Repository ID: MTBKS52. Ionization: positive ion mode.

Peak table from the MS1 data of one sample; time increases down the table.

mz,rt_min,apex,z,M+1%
114.015,12.43,1.2e1,-,-
327.256,12.45,1.3e1,-,-
182.964,12.46,4.2e1,-,-
125.962,12.46,1.7e1,-,-
112.517,12.46,2.9e1,-,-
140.956,12.46,1.5e1,-,-
115.967,12.48,3.1e1,-,-
141.988,12.48,2.3e1,-,-
144.979,12.48,1.5e1,-,-
182.968,12.49,4.8e1,-,-
223.986,12.49,2.5e1,-,-
113.016,12.50,2.8e1,-,-
143.957,12.52,4.6e1,-,-
154.966,12.52,2.9e1,-,-
178.994,12.52,1.4e1,-,-
223.991,12.52,3.3e1,-,-
100.011,12.52,2.0e1,-,-
149.021,12.53,2.5e1,-,-
112.962,12.53,1.3e1,-,-
522.349,12.55,5.9e1,-,-
110.017,12.55,4.1e1,-,-
130.966,12.55,1.7e1,-,-
153.966,12.55,1.4e1,-,-
517.362,12.56,1.9e1,-,-
301.140,12.57,4.2e1,-,-
128.951,12.57,3.1e1,-,-
101.069,12.57,1.9e1,-,-
165.986,12.57,2.3e1,-,-
522.358,12.58,5.7e1,-,-
149.026,12.59,2.8e1,1,13
139.989,12.61,6.6e1,-,-
113.017,12.62,2.3e1,-,-
186.971,12.64,4.4e1,-,-
130.963,12.64,1.6e1,-,-
429.310,12.65,3.0e1,-,-
125.971,12.65,1.7e1,-,-
156.983,12.66,1.5e1,-,-
473.340,12.67,3.3e1,-,-
143.959,12.68,6.2e1,-,-
113.964,12.68,4.8e1,-,-
101.506,12.68,1.5e1,-,-
158.963,12.69,5.0e1,-,-
223.990,12.69,2.8e1,-,-
165.983,12.69,2.2e1,-,-
385.297,12.69,1.4e1,-,-
141.958,12.70,5.1e1,-,-
115.963,12.70,3.2e1,-,-
111.517,12.73,3.7e1,-,-
125.967,12.73,1.4e1,-,-
313.902,12.74,1.7e1,-,-
117.959,12.74,1.5e1,-,-
153.953,12.74,1.3e1,-,-
108.960,12.74,1.2e1,-,-
113.015,12.74,3.0e1,-,-
183.958,12.75,1.6e1,-,-
429.319,12.77,5.1e1,-,-
182.961,12.77,4.3e1,-,-
115.966,12.77,3.6e1,-,-
111.980,12.77,1.4e1,-,-
241.883,12.79,2.4e1,-,-
140.952,12.79,2.1e1,-,-
100.013,12.79,2.0e1,-,-
101.071,12.79,1.9e1,-,-
154.968,12.81,3.6e1,-,-
128.949,12.82,2.0e1,-,-
113.964,12.83,4.0e1,-,-
165.986,12.83,2.4e1,-,-
137.965,12.83,2.0e1,-,-
130.964,12.85,1.3e1,-,-
117.955,12.85,1.2e1,-,-
112.965,12.86,1.2e1,-,-
110.017,12.87,3.7e1,-,-
156.986,12.87,1.5e1,-,-
186.968,12.89,4.7e1,-,-
115.967,12.89,3.7e1,-,-
128.953,12.89,2.3e1,-,-
363.309,12.89,1.7e1,-,-
125.967,12.89,1.6e1,-,-
531.276,12.90,1.6e1,-,-
256.915,12.90,1.3e1,-,-
385.289,12.91,4.7e1,-,-
158.963,12.91,4.6e1,-,-
154.970,12.91,3.2e1,-,-
184.984,12.92,5.9e1,-,-
145.955,12.92,2.4e1,-,-
101.072,12.92,2.1e1,-,-
142.992,12.92,2.1e1,-,-
100.007,12.92,1.4e1,-,-
101.508,12.93,1.6e1,-,-
144.983,12.93,1.4e1,-,-
195.992,12.93,1.2e1,-,-
113.014,12.95,3.1e1,-,-
531.265,12.96,3.1e1,-,-
241.886,12.96,2.6e1,-,-
111.974,12.97,1.2e1,-,-
125.969,12.98,1.7e1,-,-
245.879,12.99,1.4e1,-,-
110.017,13.00,3.3e1,-,-
429.314,13.00,2.6e1,-,-
243.884,13.00,2.5e1,-,-
165.984,13.01,2.8e1,-,-
184.985,13.01,6.7e1,-,-
195.991,13.01,1.3e1,-,-
340.354,13.04,1.8e1,-,-
565.205,13.06,1.3e1,-,-
101.008,13.07,1.4e1,-,-
465.232,13.07,1.2e1,-,-
509.286,13.07,1.4e1,-,-
491.278,13.07,1.3e1,-,-
125.972,13.07,1.2e1,-,-
341.257,13.08,3.3e1,-,-
145.951,13.08,2.8e1,-,-
117.959,13.08,1.8e1,-,-
113.965,13.09,3.8e1,-,-
241.880,13.09,2.6e1,-,-
896.473,13.10,1.2e1,-,-
111.520,13.11,5.4e1,-,-
245.876,13.12,1.6e1,-,-
112.965,13.12,1.2e1,-,-
140.993,13.13,4.6e1,-,-
509.278,13.13,1.9e1,-,-
101.069,13.14,2.5e1,-,-
284.908,13.14,1.2e1,-,-
154.972,13.15,4.4e1,-,-
241.889,13.15,3.3e1,-,-
128.948,13.15,1.7e1,-,-
140.958,13.16,1.9e1,-,-
337.273,13.17,7.4e1,-,-
385.288,13.17,1.7e1,-,-
144.982,13.18,1.3e1,-,-
158.964,13.19,4.2e1,-,-
243.889,13.21,3.1e1,-,-
165.981,13.22,2.4e1,-,-
487.361,13.23,1.3e1,-,-
100.960,13.23,1.2e1,-,-
141.982,13.23,4.3e1,-,-
125.969,13.23,1.3e1,-,-
112.515,13.26,2.7e1,-,-
141.957,13.27,4.5e1,-,-
144.984,13.27,1.5e1,-,-
101.504,13.28,1.7e1,-,-
101.065,13.28,1.6e1,-,-
140.949,13.28,1.4e1,-,-
182.962,13.29,7.2e1,-,-
100.010,13.29,2.2e1,-,-
101.011,13.29,1.3e1,-,-
143.960,13.30,6.3e1,-,-
101.007,13.32,1.2e1,-,-
141.988,13.33,2.9e1,-,-
128.949,13.33,1.6e1,-,-
140.993,13.34,4.9e1,-,-
113.963,13.34,3.2e1,-,-
241.885,13.34,3.2e1,-,-
142.990,13.34,2.3e1,-,-
158.961,13.34,3.8e1,-,-
337.275,13.35,2.2e1,-,-
487.354,13.36,2.3e1,-,-
140.953,13.37,2.0e1,-,-
443.334,13.39,1.3e1,-,-
245.879,13.40,1.8e1,-,-
113.014,13.41,3.3e1,-,-
183.964,13.41,1.4e1,-,-
186.978,13.42,4.2e1,-,-
113.966,13.42,2.8e1,-,-
145.951,13.43,3.1e1,-,-
487.361,13.43,2.3e1,-,-
165.988,13.44,2.6e1,-,-
128.952,13.46,1.3e1,-,-
115.966,13.47,3.7e1,-,-
113.962,13.48,2.5e1,-,-
142.988,13.48,2.3e1,-,-
140.995,13.49,4.7e1,-,-
165.983,13.49,2.2e1,-,-
100.012,13.49,1.8e1,-,-
138.965,13.50,1.8e1,-,-
223.989,13.52,4.3e1,-,-
284.911,13.52,1.7e1,-,-
141.987,13.53,3.6e1,-,-
101.071,13.54,2.6e1,-,-
245.879,13.56,2.3e1,-,-
243.881,13.57,3.5e1,-,-
537.203,13.57,1.7e1,-,-
101.506,13.58,1.6e1,-,-
178.993,13.58,1.3e1,-,-
224.989,13.58,1.3e1,-,-
143.957,13.59,5.3e1,-,-
186.977,13.59,4.9e1,-,-
270.096,13.59,2.6e1,-,-
143.961,13.60,6.1e1,-,-
113.014,13.60,3.4e1,-,-
465.264,13.63,7.4e1,-,-
578.194,13.63,2.2e1,-,-
290.606,13.64,2.3e1,-,-
153.963,13.64,1.2e1,-,-
506.260,13.66,3.3e1,-,-
154.969,13.67,3.0e1,-,-
158.956,13.67,2.6e1,-,-
527.221,13.67,1.5e1,-,-
639.123,13.68,1.5e1,-,-
579.179,13.68,1.3e1,-,-
223.988,13.69,4.2e1,-,-
138.969,13.69,1.4e1,-,-
506.252,13.70,3.1e1,-,-
541.189,13.70,2.6e1,-,-
536.178,13.70,1.6e1,-,-
291.608,13.70,1.4e1,-,-
142.990,13.71,2.1e1,-,-
452.408,13.71,1.2e1,-,-
184.985,13.72,7.1e1,-,-
302.979,13.72,2.7e1,-,-
466.268,13.72,2.1e1,-,-
140.951,13.72,2.0e1,-,-
125.969,13.72,1.6e1,-,-
552.532,13.72,1.2e1,-,-
447.251,13.73,6.7e1,-,-
483.269,13.74,4.5e1,-,-
115.965,13.74,4.1e1,-,-
113.963,13.74,2.6e1,-,-
241.887,13.75,2.6e1,-,-
464.421,13.75,1.4e1,-,-
302.973,13.76,2.6e1,-,-
443.328,13.76,1.4e1,-,-
145.955,13.77,3.2e1,-,-
154.965,13.77,2.1e1,-,-
537.181,13.77,1.7e1,-,-
137.963,13.78,2.0e1,-,-
536.519,13.78,1.1e1,-,-
101.508,13.78,1.4e1,-,-
140.993,13.79,4.7e1,-,-
270.097,13.79,3.6e1,-,-
506.249,13.79,3.3e1,-,-
541.181,13.79,2.5e1,-,-
141.981,13.82,4.6e1,-,-
566.568,13.82,1.3e1,-,-
429.324,13.83,2.2e1,-,-
154.962,13.83,2.2e1,-,-
578.195,13.83,1.7e1,-,-
243.882,13.83,3.9e1,-,-
182.961,13.84,7.3e1,1,21
113.015,13.84,3.8e1,-,-
241.879,13.84,2.3e1,-,-
450.402,13.84,1.2e1,-,-
165.985,13.86,2.2e1,-,-
341.262,13.86,1.4e1,-,-
117.957,13.86,1.2e1,-,-
447.246,13.88,7.0e1,-,-
539.182,13.88,5.9e1,-,-
111.518,13.88,5.6e1,-,-
506.256,13.88,3.3e1,-,-
751.503,13.88,1.5e1,-,-
101.968,13.88,1.2e1,-,-
140.994,13.89,5.8e1,-,-
443.337,13.89,2.0e1,-,-
100.955,13.89,1.3e1,-,-
156.983,13.90,1.2e1,-,-
483.262,13.91,3.3e1,-,-
466.430,13.91,1.9e1,-,-
284.906,13.91,1.8e1,-,-
707.486,13.91,1.4e1,-,-
539.191,13.92,5.4e1,1,32
399.307,13.92,2.5e1,-,-
438.414,13.92,1.5e1,-,-
223.987,13.94,5.3e1,-,-
141.984,13.94,4.4e1,-,-
527.234,13.94,1.4e1,-,-
658.507,13.94,1.3e1,-,-
270.097,13.95,3.0e1,-,-
537.181,13.95,1.5e1,-,-
113.963,13.96,2.3e1,-,-
594.580,13.96,1.1e1,-,-
538.520,13.97,1.8e1,-,-
243.887,13.98,4.2e1,-,-
117.961,13.98,1.4e1,-,-
454.438,13.98,1.4e1,-,-
183.958,13.98,1.3e1,-,-
570.458,13.98,1.2e1,-,-
145.955,13.99,3.3e1,-,-
313.894,13.99,1.2e1,-,-
575.412,14.00,1.4e1,-,-
186.976,14.02,3.8e1,-,-
101.070,14.02,2.8e1,-,-
576.544,14.02,1.4e1,-,-
258.892,14.03,1.2e1,-,-
182.960,14.04,6.6e1,-,-
154.964,14.05,2.2e1,-,-
522.497,14.05,1.7e1,-,-
618.585,14.05,1.4e1,-,-
156.990,14.05,1.2e1,-,-
113.014,14.05,3.7e1,-,-
536.514,14.05,1.3e1,-,-
552.539,14.06,1.7e1,-,-
143.959,14.07,7.4e1,-,-
186.981,14.07,4.0e1,-,-
245.880,14.08,2.2e1,-,-
538.510,14.09,1.7e1,-,-
158.962,14.10,2.5e1,-,-
241.885,14.10,2.1e1,-,-
137.966,14.10,1.7e1,-,-
536.505,14.10,1.5e1,-,-
115.964,14.11,3.2e1,-,-
510.488,14.11,1.3e1,-,-
534.500,14.11,1.2e1,-,-
646.618,14.11,1.2e1,-,-
223.989,14.11,5.2e1,1,21
443.338,14.12,3.0e1,-,-
258.904,14.12,1.5e1,-,-
113.962,14.12,1.5e1,-,-
101.507,14.13,1.5e1,-,-
582.589,14.13,1.5e1,-,-
313.913,14.13,1.3e1,-,-
182.961,14.14,6.8e1,-,-
606.602,14.14,1.2e1,-,-
142.992,14.15,2.6e1,-,-
580.564,14.15,1.6e1,-,-
450.400,14.15,1.5e1,-,-
188.973,14.15,1.4e1,-,-
279.227,14.16,4.4e1,-,-
526.437,14.16,1.6e1,-,-
140.992,14.16,4.6e1,-,-
480.443,14.16,2.0e1,-,-
137.962,14.16,1.8e1,-,-
183.964,14.16,1.6e1,-,-
707.479,14.17,1.3e1,-,-
586.541,14.17,1.3e1,-,-
112.516,14.18,3.6e1,-,-
165.987,14.18,2.9e1,-,-
480.454,14.19,1.9e1,-,-
592.577,14.19,1.9e1,-,-
311.256,14.19,1.8e1,-,-
115.963,14.20,2.8e1,-,-
538.520,14.20,2.0e1,-,-
466.436,14.20,2.0e1,-,-
540.533,14.21,2.0e1,-,-
183.958,14.21,1.3e1,-,-
182.964,14.22,6.3e1,-,-
138.974,14.22,2.4e1,-,-
454.430,14.22,1.9e1,-,-
355.284,14.22,1.6e1,-,-
711.453,14.23,2.1e1,-,-
154.972,14.23,2.0e1,-,-
284.907,14.23,1.8e1,-,-
223.991,14.24,5.0e1,-,-
580.573,14.24,2.3e1,-,-
578.555,14.24,1.6e1,-,-
733.449,14.25,5.7e1,1,55
506.473,14.25,2.2e1,-,-
113.962,14.25,2.1e1,-,-
140.953,14.25,1.5e1,-,-
564.537,14.26,2.4e1,-,-
508.491,14.26,1.6e1,-,-
145.953,14.27,3.6e1,-,-
144.985,14.27,1.9e1,-,-
505.432,14.27,1.6e1,-,-
570.452,14.27,1.5e1,-,-
143.961,14.27,7.2e1,-,-
140.996,14.27,5.3e1,-,-
141.959,14.27,3.0e1,-,-
480.463,14.27,2.8e1,-,-
110.017,14.27,2.6e1,-,-
399.309,14.28,2.4e1,-,-
711.467,14.28,2.4e1,-,-
526.418,14.28,2.1e1,-,-
576.543,14.28,1.8e1,-,-
604.559,14.28,1.7e1,-,-
554.561,14.28,1.6e1,-,-
610.622,14.28,1.5e1,-,-
464.428,14.29,1.8e1,-,-
490.439,14.29,1.4e1,-,-
158.962,14.30,1.6e1,-,-
256.914,14.30,1.3e1,-,-
147.946,14.30,1.3e1,-,-
140.993,14.31,5.0e1,-,-
633.407,14.31,3.0e1,-,-
506.464,14.31,2.2e1,-,-
562.528,14.31,2.1e1,-,-
538.528,14.31,2.1e1,-,-
595.590,14.31,1.1e1,-,-
634.618,14.32,1.6e1,-,-
100.957,14.32,1.3e1,-,-
492.444,14.33,2.4e1,-,-
646.614,14.33,1.7e1,-,-
438.384,14.33,1.5e1,-,-
522.485,14.33,2.1e1,-,-
464.422,14.33,1.8e1,-,-
564.540,14.34,2.6e1,-,-
609.615,14.34,1.2e1,-,-
487.358,14.35,3.5e1,-,-
241.883,14.35,2.4e1,-,-
100.011,14.35,2.3e1,-,-
144.981,14.35,2.2e1,-,-
588.549,14.35,1.8e1,-,-
115.964,14.36,2.8e1,-,-
592.580,14.36,2.7e1,1,44
443.328,14.37,4.1e1,-,-
113.017,14.38,3.3e1,-,-
539.544,14.38,1.2e1,-,-
620.603,14.38,2.1e1,-,-
548.500,14.38,1.5e1,-,-
465.373,14.38,1.2e1,-,-
146.974,14.39,1.2e1,-,-
